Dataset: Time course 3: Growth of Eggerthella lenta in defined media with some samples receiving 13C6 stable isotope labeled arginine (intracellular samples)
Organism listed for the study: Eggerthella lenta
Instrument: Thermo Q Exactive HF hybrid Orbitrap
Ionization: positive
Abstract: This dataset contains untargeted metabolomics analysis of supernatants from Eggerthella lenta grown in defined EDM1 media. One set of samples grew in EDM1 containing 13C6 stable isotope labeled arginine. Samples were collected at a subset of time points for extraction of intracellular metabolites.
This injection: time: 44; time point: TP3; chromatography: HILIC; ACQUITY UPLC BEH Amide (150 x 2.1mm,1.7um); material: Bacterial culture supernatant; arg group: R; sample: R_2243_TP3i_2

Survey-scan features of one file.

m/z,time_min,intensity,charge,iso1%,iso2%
212.201,2.48,5.7e4,-,-,-
214.138,2.48,5.3e4,-,-,-
394.353,2.48,4.5e4,-,-,-
449.814,2.48,4.2e4,-,-,-
337.121,2.48,3.8e4,-,-,-
285.290,2.49,1.8e5,1,23,-
214.029,2.49,1.6e5,-,-,-
96.961,2.49,1.3e5,-,-,-
184.206,2.49,9.7e4,-,-,-
237.232,2.49,5.7e4,-,-,-
272.903,2.49,5.2e4,-,-,-
177.980,2.49,5.1e4,-,-,-
379.249,2.49,5.0e4,-,-,-
229.200,2.49,4.8e4,-,-,-
106.050,2.49,4.1e4,-,-,-
198.196,2.50,7.6e4,-,-,-
437.797,2.50,4.1e4,-,-,-
198.177,2.51,2.5e5,-,-,-
214.150,2.51,2.4e5,-,-,-
271.275,2.51,1.9e5,-,-,-
316.321,2.51,1.7e5,-,-,-
298.097,2.51,1.1e5,-,-,-
196.222,2.51,7.0e4,-,-,-
99.969,2.51,6.9e4,-,-,-
182.969,2.51,6.3e4,-,-,-
407.824,2.51,6.2e4,-,-,-
140.967,2.51,5.8e4,-,-,-
110.522,2.51,5.8e4,-,-,-
183.032,2.51,4.7e4,-,-,-
152.047,2.51,3.9e4,-,-,-
214.032,2.52,3.0e5,-,-,-
538.723,2.52,1.1e5,-,-,-
214.058,2.52,1.1e5,-,-,-
215.105,2.52,1.0e5,-,-,-
435.820,2.52,6.8e4,-,-,-
99.014,2.52,6.3e4,-,-,-
127.087,2.52,4.2e4,-,-,-
88.095,2.52,3.9e4,-,-,-
141.953,2.53,2.1e5,-,-,-
197.169,2.53,8.8e4,-,-,-
231.103,2.53,5.6e4,-,-,-
248.863,2.53,5.3e4,-,-,-
277.860,2.53,4.8e4,-,-,-
141.102,2.53,4.2e4,-,-,-
214.064,2.54,1.2e5,-,-,-
302.269,2.54,5.4e4,-,-,-
228.268,2.54,5.2e4,-,-,-
179.064,2.54,4.6e4,-,-,-
206.067,2.54,4.3e4,-,-,-
77.999,2.54,4.3e4,-,-,-
158.020,2.54,4.1e4,-,-,-
214.053,2.55,6.2e4,-,-,-
183.985,2.56,1.5e5,-,-,-
214.978,2.56,7.9e4,-,-,-
140.967,2.56,5.3e4,-,-,-
246.243,2.57,8.3e4,-,-,-
199.001,2.57,4.4e4,-,-,-
198.177,2.58,2.9e5,-,-,-
196.161,2.58,2.2e5,-,-,-
164.074,2.58,9.0e4,-,-,-
228.232,2.58,5.6e4,-,-,-
464.723,2.58,4.2e4,-,-,-
494.812,2.58,3.7e4,-,-,-
301.285,2.58,5.7e5,-,-,-
214.070,2.58,2.9e5,-,-,-
385.379,2.58,1.3e5,-,-,-
196.184,2.58,1.1e5,-,-,-
182.998,2.58,9.6e4,-,-,-
198.196,2.58,7.9e4,-,-,-
141.928,2.58,7.6e4,-,-,-
196.119,2.58,7.5e4,-,-,-
405.824,2.58,6.2e4,-,-,-
280.166,2.58,4.3e4,-,-,-
272.295,2.59,5.0e5,-,-,-
214.144,2.59,2.1e5,-,-,-
214.060,2.59,9.4e4,-,-,-
214.123,2.59,8.1e4,-,-,-
221.994,2.59,5.8e4,-,-,-
432.823,2.59,5.6e4,-,-,-
87.004,2.59,5.2e4,-,-,-
181.170,2.59,4.9e4,-,-,-
215.035,2.59,4.9e4,-,-,-
95.061,2.59,3.9e4,-,-,-
184.182,2.59,3.8e4,-,-,-
214.212,2.60,4.9e4,-,-,-
197.168,2.61,1.2e5,-,-,-
196.152,2.61,6.8e4,-,-,-
126.091,2.61,5.5e4,-,-,-
99.969,2.61,4.6e4,-,-,-
438.379,2.61,4.5e4,-,-,-
140.967,2.61,4.0e4,-,-,-
217.098,2.62,5.4e4,-,-,-
215.105,2.64,1.0e5,-,-,-
194.160,2.64,4.6e4,-,-,-
218.091,2.64,4.1e4,-,-,-
195.400,2.64,3.8e4,-,-,-
356.044,2.64,3.7e4,-,-,-
302.289,2.66,1.0e5,-,-,-
348.311,2.66,8.8e4,-,-,-
416.338,2.66,4.8e4,-,-,-
196.180,2.67,2.1e5,-,-,-
217.098,2.67,5.6e4,-,-,-
152.107,2.67,5.0e4,-,-,-
196.190,2.67,4.3e4,-,-,-
117.110,2.67,3.8e4,-,-,-
462.147,2.67,3.8e4,-,-,-
146.987,2.67,3.7e4,-,-,-
214.064,2.68,9.8e4,-,-,-
182.973,2.68,6.8e4,-,-,-
438.835,2.70,1.1e5,-,-,-
178.975,2.70,9.9e4,-,-,-
158.969,2.70,6.0e4,-,-,-
231.130,2.70,5.9e4,-,-,-
335.931,2.70,4.8e4,-,-,-
274.122,2.70,4.7e4,-,-,-
273.254,2.70,4.4e4,-,-,-
394.353,2.70,3.9e4,-,-,-
196.162,2.71,2.4e5,-,-,-
116.975,2.71,1.0e5,-,-,-
99.014,2.71,7.2e4,-,-,-
333.931,2.71,6.9e4,-,-,-
199.996,2.71,6.0e4,-,-,-
155.986,2.71,5.0e4,-,-,-
97.965,2.71,4.6e4,-,-,-
99.969,2.71,4.5e4,-,-,-
336.312,2.71,3.9e4,-,-,-
146.097,2.71,3.9e4,-,-,-
214.112,2.72,1.3e5,-,-,-
152.144,2.72,3.7e4,-,-,-
357.348,2.74,3.4e5,1,31,-
214.071,2.74,2.3e5,-,-,-
200.237,2.74,1.3e5,-,-,-
116.143,2.74,1.0e5,-,-,-
214.977,2.74,9.2e4,-,-,-
157.170,2.74,7.0e4,-,-,-
140.967,2.74,4.9e4,-,-,-
182.191,2.75,1.7e5,-,-,-
214.116,2.75,1.1e5,-,-,-
213.207,2.75,9.1e4,-,-,-
99.014,2.75,7.5e4,-,-,-
214.057,2.78,6.9e4,-,-,-
336.311,2.80,3.9e4,-,-,-
77.039,2.81,6.2e5,-,-,-
214.118,2.81,1.2e5,-,-,-
193.106,2.81,4.1e4,-,-,-
176.074,2.82,2.1e5,-,-,-
197.168,2.82,9.5e4,-,-,-
230.248,2.82,6.6e4,-,-,-
118.068,2.82,4.6e4,-,-,-
195.994,2.82,4.4e4,-,-,-
152.107,2.82,4.3e4,-,-,-
141.102,2.82,3.9e4,-,-,-
148.098,2.82,3.9e4,-,-,-
299.306,2.83,4.2e5,1,17,-
198.177,2.83,2.8e5,-,-,-
115.964,2.83,1.0e5,-,-,-
184.989,2.83,9.8e4,-,-,-
215.105,2.83,9.6e4,-,-,-
214.051,2.83,6.5e4,-,-,-
140.967,2.83,4.9e4,-,-,-
431.824,2.83,4.0e4,-,-,-
146.118,2.84,1.3e5,-,-,-
182.998,2.84,6.4e4,-,-,-
99.969,2.84,5.3e4,-,-,-
89.107,2.84,3.8e4,-,-,-
223.054,2.85,4.9e4,-,-,-
135.102,2.85,4.1e4,-,-,-
141.967,2.86,1.4e5,-,-,-
108.518,2.87,5.8e4,-,-,-
110.522,2.87,4.3e4,-,-,-
214.067,2.90,2.1e5,-,-,-
197.168,2.90,1.0e5,-,-,-
196.187,2.90,8.6e4,-,-,-
182.972,2.90,6.8e4,-,-,-
156.139,2.90,4.7e4,-,-,-
213.974,2.90,4.5e4,-,-,-
210.185,2.90,4.4e4,-,-,-
182.977,2.90,1.6e5,-,-,-
218.212,2.90,1.2e5,-,-,-
136.112,2.90,9.5e4,-,-,-
144.976,2.90,8.5e4,-,-,-
214.123,2.90,7.7e4,-,-,-
74.094,2.91,8.8e4,-,-,-
258.886,2.91,4.2e4,-,-,-
246.243,2.91,4.1e4,-,-,-
248.863,2.91,3.9e4,-,-,-
87.092,2.92,4.6e5,1,6,-
77.039,2.93,6.4e5,-,-,-
214.147,2.93,3.2e5,-,-,-
144.989,2.93,1.0e5,-,-,-
214.060,2.93,7.7e4,-,-,-
217.098,2.93,5.8e4,-,-,-
407.824,2.93,4.4e4,-,-,-
194.160,2.93,4.2e4,-,-,-
434.822,2.93,4.1e4,-,-,-
183.985,2.94,1.0e5,-,-,-
233.122,2.94,5.5e4,-,-,-
238.227,2.94,5.2e4,-,-,-
337.121,2.94,4.3e4,-,-,-
462.147,2.94,4.2e4,-,-,-
